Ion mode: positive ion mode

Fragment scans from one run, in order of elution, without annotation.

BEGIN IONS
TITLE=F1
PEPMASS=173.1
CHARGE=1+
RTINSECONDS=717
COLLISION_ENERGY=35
59.1 3
117.3 3
127.1 4
131.2 3
132.1 47
145.1 10
149.8 4
155.2 20
156.2 100
END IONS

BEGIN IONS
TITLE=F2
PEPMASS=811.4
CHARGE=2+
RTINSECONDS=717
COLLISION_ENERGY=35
666.2 11
667.1 4
679.8 18
680.5 49
722.7 13
728.0 8
736.3 30
737.0 100
788.2 19
789.0 7
793.7 7
801.8 4
1065.5 6
1066.5 7
1164.5 11
1165.5 15
1166.6 5
1222.6 9
END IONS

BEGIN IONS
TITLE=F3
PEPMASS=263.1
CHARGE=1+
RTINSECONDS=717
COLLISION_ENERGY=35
86.1 8
132.1 100
END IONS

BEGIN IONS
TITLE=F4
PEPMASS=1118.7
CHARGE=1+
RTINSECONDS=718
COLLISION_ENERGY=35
667.4 67
780.5 43
831.4 100
970.4 35
1074.9 34
1100.5 49
END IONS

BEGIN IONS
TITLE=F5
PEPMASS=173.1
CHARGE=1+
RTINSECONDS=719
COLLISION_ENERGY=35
117.1 3
127.1 3
131.5 8
132.2 35
145.2 9
149.9 3
152.8 2
155.3 26
156.2 100
164.0 2
END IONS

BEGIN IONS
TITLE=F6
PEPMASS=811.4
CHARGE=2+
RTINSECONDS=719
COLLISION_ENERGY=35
666.1 14
680.2 47
681.0 10
722.7 11
723.5 5
736.7 100
737.5 21
788.4 19
793.3 7
794.1 6
802.2 5
995.5 4
1065.5 4
1066.5 5
1164.6 13
1165.6 10
1221.7 4
1222.5 5
END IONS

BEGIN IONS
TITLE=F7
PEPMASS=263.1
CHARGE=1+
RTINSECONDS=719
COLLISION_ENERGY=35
86.1 7
132.1 100
END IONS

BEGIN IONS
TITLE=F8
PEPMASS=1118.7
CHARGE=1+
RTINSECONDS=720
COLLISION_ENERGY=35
1013.5 100
END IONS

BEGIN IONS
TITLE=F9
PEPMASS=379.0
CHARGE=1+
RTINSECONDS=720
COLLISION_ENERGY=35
310.0 31
311.0 100
END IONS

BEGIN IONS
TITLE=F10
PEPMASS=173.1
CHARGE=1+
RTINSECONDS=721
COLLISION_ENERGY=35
59.2 2
117.2 3
131.4 5
132.1 27
143.2 2
145.1 5
150.0 2
155.1 16
156.1 100
164.2 2
END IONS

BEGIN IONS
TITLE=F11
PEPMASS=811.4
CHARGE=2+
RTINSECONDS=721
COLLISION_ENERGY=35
665.9 14
666.5 14
680.1 84
680.9 10
722.6 18
736.3 92
737.0 100
788.1 30
793.1 11
794.0 8
801.6 9
994.5 7
1065.4 11
1066.4 8
1164.5 26
1165.5 18
1221.6 12
1222.6 9
END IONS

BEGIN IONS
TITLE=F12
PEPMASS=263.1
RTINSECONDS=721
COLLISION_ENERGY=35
86.1 9
132.1 100
END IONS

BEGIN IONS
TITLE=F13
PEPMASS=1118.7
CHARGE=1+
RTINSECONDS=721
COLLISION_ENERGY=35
1008.4 45
1022.3 100
END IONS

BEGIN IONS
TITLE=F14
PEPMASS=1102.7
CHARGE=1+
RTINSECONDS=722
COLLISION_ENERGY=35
339.2 7
485.4 23
486.3 17
598.4 5
607.3 11
608.4 10
647.3 30
648.4 37
665.3 91
666.3 100
892.4 13
893.4 8
971.6 9
1043.6 7
1044.4 20
1074.6 6
1083.4 7
1084.7 39
END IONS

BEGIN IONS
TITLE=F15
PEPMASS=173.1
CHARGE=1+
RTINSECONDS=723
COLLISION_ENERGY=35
109.1 6
117.2 3
127.1 3
129.1 2
130.1 3
131.1 4
132.1 23
145.2 8
155.3 24
156.1 100
163.7 2
END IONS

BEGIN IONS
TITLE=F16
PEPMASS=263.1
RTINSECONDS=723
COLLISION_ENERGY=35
86.2 9
132.1 100
END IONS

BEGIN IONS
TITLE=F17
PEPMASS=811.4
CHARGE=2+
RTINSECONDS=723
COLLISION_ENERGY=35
666.1 12
680.1 49
681.0 11
722.3 7
723.1 10
736.6 100
737.5 21
787.8 10
788.5 15
793.2 5
794.1 6
801.8 6
1065.5 7
1066.5 6
1164.5 13
1165.6 11
1221.6 6
1222.6 5
END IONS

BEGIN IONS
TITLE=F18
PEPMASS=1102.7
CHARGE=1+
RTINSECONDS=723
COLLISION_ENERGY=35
339.2 7
485.3 26
486.2 26
487.3 5
514.3 7
607.4 11
608.3 10
647.3 35
648.3 30
665.3 95
666.3 100
892.6 14
893.6 8
989.3 7
1043.6 11
1044.4 23
1083.8 18
1084.6 39
END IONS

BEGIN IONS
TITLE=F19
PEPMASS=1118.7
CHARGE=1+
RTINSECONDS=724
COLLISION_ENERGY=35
848.8 37
1060.5 100
END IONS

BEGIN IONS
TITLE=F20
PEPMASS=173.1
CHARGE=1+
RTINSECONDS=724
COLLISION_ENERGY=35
59.0 2
117.1 4
127.0 7
129.1 2
131.9 39
141.1 3
141.7 2
143.0 2
145.2 15
155.1 21
156.1 100
164.7 4
END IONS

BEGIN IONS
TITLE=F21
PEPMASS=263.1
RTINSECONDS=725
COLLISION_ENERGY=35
86.2 8
132.1 100
END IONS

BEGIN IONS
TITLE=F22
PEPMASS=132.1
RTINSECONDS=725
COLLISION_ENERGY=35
86.1 100
END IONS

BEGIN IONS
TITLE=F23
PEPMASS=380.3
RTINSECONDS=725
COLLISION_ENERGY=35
249.1 15
312.0 100
END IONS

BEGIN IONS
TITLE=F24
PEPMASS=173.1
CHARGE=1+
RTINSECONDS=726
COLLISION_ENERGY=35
110.0 2
117.1 3
127.1 4
131.1 5
132.0 24
145.1 9
155.3 21
156.2 100
END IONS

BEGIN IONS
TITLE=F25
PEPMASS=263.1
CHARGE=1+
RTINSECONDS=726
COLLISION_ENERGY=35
86.2 8
132.1 100
END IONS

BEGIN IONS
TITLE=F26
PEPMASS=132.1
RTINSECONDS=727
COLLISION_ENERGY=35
86.2 100
END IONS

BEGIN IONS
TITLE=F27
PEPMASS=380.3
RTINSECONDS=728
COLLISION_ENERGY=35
249.1 19
311.9 100
END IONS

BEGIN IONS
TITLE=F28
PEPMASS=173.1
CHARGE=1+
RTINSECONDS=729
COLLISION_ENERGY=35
59.1 3
109.1 3
117.2 4
127.2 4
130.8 4
132.1 10
145.1 11
155.0 14
156.1 100
163.5 2
END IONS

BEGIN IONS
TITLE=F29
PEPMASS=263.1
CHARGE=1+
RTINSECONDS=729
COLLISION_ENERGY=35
86.2 9
132.1 100
END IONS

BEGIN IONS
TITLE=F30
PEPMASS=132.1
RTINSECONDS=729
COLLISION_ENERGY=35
86.1 100
END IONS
